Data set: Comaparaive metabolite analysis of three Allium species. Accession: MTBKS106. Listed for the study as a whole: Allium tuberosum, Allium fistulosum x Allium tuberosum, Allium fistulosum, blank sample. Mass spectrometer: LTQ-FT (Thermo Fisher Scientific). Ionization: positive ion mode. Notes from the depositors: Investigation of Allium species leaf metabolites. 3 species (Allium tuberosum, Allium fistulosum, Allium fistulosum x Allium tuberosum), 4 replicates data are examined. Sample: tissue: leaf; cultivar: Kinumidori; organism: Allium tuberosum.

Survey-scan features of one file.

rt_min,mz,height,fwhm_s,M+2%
19.77,380.094,4.3e6,10,8
19.77,766.181,7.9e5,8,7
19.96,235.181,2.5e5,17,-
19.99,465.233,3.0e5,9,-
20.02,949.263,2.6e5,11,18
20.09,505.265,1.2e5,24,-
20.12,309.191,1.2e5,13,-
20.18,235.181,2.6e5,19,-
20.18,552.193,1.9e5,15,-
20.22,630.112,1.7e5,13,-
20.22,558.255,1.1e5,13,-
20.31,470.109,6.8e5,18,12
20.31,235.181,2.5e5,7,-
20.31,623.292,2.3e5,9,-
20.31,461.238,1.4e5,9,-
20.31,640.318,1.3e5,9,-
20.34,367.196,1.2e5,9,-
20.40,235.180,2.5e5,9,-
20.51,391.233,6.9e5,9,-
20.63,461.238,1.2e5,7,-
20.67,434.202,1.7e5,9,-
20.69,378.036,2.7e5,9,-
20.69,490.175,1.3e5,9,-
20.79,391.233,5.7e5,9,-
20.79,373.222,1.5e5,18,-
20.79,408.259,1.1e5,9,-
20.91,459.223,1.3e5,13,-
21.12,479.249,5.0e5,9,-
21.18,235.181,2.3e5,9,-
21.24,681.148,1.6e5,13,-
21.30,949.263,2.9e5,9,12
21.36,529.215,3.3e5,7,-
21.36,412.067,1.4e5,9,-
21.39,982.836,4.7e5,7,-
21.39,235.181,2.9e5,24,-
21.39,751.107,1.5e5,7,-
21.39,750.857,1.3e5,7,-
21.39,983.143,1.2e5,7,-
21.45,331.154,1.7e5,10,-
21.49,401.108,1.8e5,27,-
21.61,507.280,1.6e5,9,-
21.61,603.206,1.3e5,9,-
21.71,403.124,1.2e5,10,-
21.80,977.504,1.9e5,8,-
21.90,395.191,1.4e6,11,1
21.90,412.218,2.4e5,11,-
21.90,449.111,1.6e5,11,-
21.90,789.377,1.4e5,9,-
21.90,609.272,1.2e5,22,-
21.93,235.181,2.9e5,15,-
21.99,235.181,2.4e5,13,-
22.02,537.291,3.6e5,9,-
22.02,380.034,1.2e5,9,-
22.08,452.064,2.1e5,11,-
22.08,374.145,1.6e5,11,-
22.11,373.222,1.2e5,23,-
22.16,624.304,1.7e5,9,-
22.16,337.041,1.5e5,18,15
22.41,235.181,2.6e5,18,-
22.47,477.233,5.4e5,11,-
22.47,531.153,1.2e5,11,-
22.56,235.181,2.2e5,15,-
22.65,235.180,2.8e5,15,-
22.68,178.035,1.3e5,6,-
22.71,375.238,3.8e5,10,-
22.71,1106.547,1.6e5,12,-
22.78,178.035,2.8e5,11,-
22.78,273.010,1.3e5,11,-
22.84,457.207,1.2e5,9,-
22.90,419.191,4.2e5,11,-
22.96,459.222,4.3e5,35,-
22.96,235.181,2.6e5,15,-
23.06,178.036,1.9e5,7,-
23.11,235.180,2.2e5,16,-
23.14,178.035,2.7e5,14,-
23.20,409.207,1.1e5,16,-
23.23,452.228,2.3e5,7,-
23.26,1131.452,2.2e5,11,24
23.29,969.399,1.5e5,7,-
23.36,810.357,5.7e5,11,-
23.36,810.107,5.5e5,11,-
23.36,809.856,3.5e5,11,-
23.36,810.090,1.2e5,13,-
23.39,235.181,2.7e5,15,-
23.48,452.228,2.4e5,9,-
23.78,459.223,4.8e5,26,-
23.84,969.400,1.1e6,10,15
23.84,969.375,1.7e5,10,-
23.91,461.239,4.9e5,10,-
23.94,515.158,1.7e5,10,-
24.22,969.400,2.3e5,15,-
24.22,607.203,1.4e5,9,-
24.25,461.238,1.1e6,10,-
24.25,515.158,3.0e5,10,-
24.25,478.265,1.7e5,10,-
24.43,235.181,2.7e5,9,-
24.57,235.181,2.7e5,33,-
24.63,431.119,1.9e5,10,-
24.80,454.114,2.3e5,9,-
25.01,235.181,2.7e5,11,-
25.05,563.140,4.2e5,19,-
25.05,580.167,1.1e5,17,-
25.20,235.181,2.8e5,19,-
25.45,1069.797,3.7e5,11,-
25.45,235.181,3.0e5,11,-
25.45,241.074,1.2e5,18,-
25.60,369.013,1.3e5,12,-
25.66,235.180,3.0e5,5,-
25.69,445.243,1.2e5,9,-
25.81,235.180,3.5e5,9,-
25.81,951.388,3.2e5,9,14
25.84,241.074,1.2e5,12,-
25.87,442.280,1.6e5,8,-
25.89,369.013,1.1e5,10,-
25.98,235.181,3.1e5,7,-
26.01,563.140,1.8e5,19,-
26.04,241.074,1.3e5,25,-
26.13,235.181,3.4e5,36,-
26.19,807.346,5.9e5,9,10
26.30,471.186,5.8e5,9,-
26.30,235.181,4.0e5,14,-
26.30,488.213,2.6e5,9,-
26.30,525.106,2.0e5,9,-
26.30,307.103,1.1e5,9,-
26.45,508.091,3.3e5,12,-
26.45,825.283,3.2e5,9,-
26.45,430.171,2.8e5,9,-
26.45,842.309,2.0e5,9,-
26.45,395.134,1.9e5,9,-
26.45,879.203,1.3e5,9,-
26.45,646.173,1.2e5,7,-
26.45,661.198,1.1e5,9,-
26.49,235.181,3.7e5,10,-
26.54,807.346,1.1e6,10,11
26.54,807.329,1.5e5,12,-
26.54,241.074,1.3e5,23,-
26.69,235.180,3.5e5,21,-
26.78,224.186,1.1e5,11,-
26.95,235.180,3.3e5,22,-
27.01,241.075,1.2e5,7,-
27.30,235.180,3.6e5,54,-
27.39,235.181,3.4e5,7,-
27.39,241.074,1.5e5,38,-
27.48,378.036,3.6e5,11,-
27.77,235.181,3.5e5,11,-
27.77,1103.104,2.2e5,18,-
27.77,1102.853,1.8e5,22,-
27.89,374.160,1.8e5,10,-
27.89,241.074,1.7e5,28,-
27.92,789.334,2.8e5,8,-
28.16,235.180,3.3e5,22,-
28.23,235.181,3.1e5,7,-
28.41,235.181,3.2e5,7,-
28.41,241.075,1.5e5,12,-
28.46,235.180,3.4e5,15,-
28.46,241.074,1.9e5,14,-
28.62,487.217,3.6e5,9,-
28.65,235.180,3.2e5,16,-
28.86,235.180,3.3e5,20,-
28.86,315.094,1.1e5,17,-
28.89,241.075,1.7e5,7,-
29.08,378.036,3.6e5,7,-
29.14,241.074,1.9e5,15,-
29.23,235.180,3.3e5,35,-
29.53,241.075,2.1e5,7,-
29.56,457.115,2.2e5,10,-
29.59,235.181,3.0e5,8,-
29.59,241.074,2.1e5,37,-
29.70,163.024,4.8e5,7,12
29.73,325.041,2.4e5,7,-
29.76,163.025,9.7e5,7,6
29.76,204.051,4.1e5,7,-
29.76,163.026,1.5e5,5,-
29.79,757.384,7.4e5,8,-
29.79,474.142,6.4e5,12,-
29.79,811.303,5.7e5,8,-
29.79,784.344,3.7e5,8,-
29.79,595.250,3.6e5,8,-
29.79,235.180,3.3e5,19,-
29.79,1189.490,2.2e5,8,-
29.79,774.411,1.6e5,8,-
29.79,447.182,1.5e5,8,-
29.82,163.025,1.3e6,12,4
29.82,204.051,5.7e5,15,15
29.82,325.042,5.6e5,10,34
29.90,235.181,2.6e5,7,-
29.96,811.419,2.3e5,1144,-
29.96,241.074,1.3e5,10,-
30.07,163.024,2.2e5,10,-
30.10,235.181,2.7e5,8,-
30.15,235.180,3.2e5,9,-
30.15,241.075,1.8e5,6,-
30.21,163.025,1.4e5,14,-
30.23,241.074,1.9e5,11,-
30.23,315.094,1.4e5,8,-
30.31,235.180,3.1e5,5,-
30.41,235.180,3.1e5,22,-
30.53,241.075,2.2e5,6,-
30.79,235.180,3.1e5,27,-
30.79,241.074,2.3e5,30,-
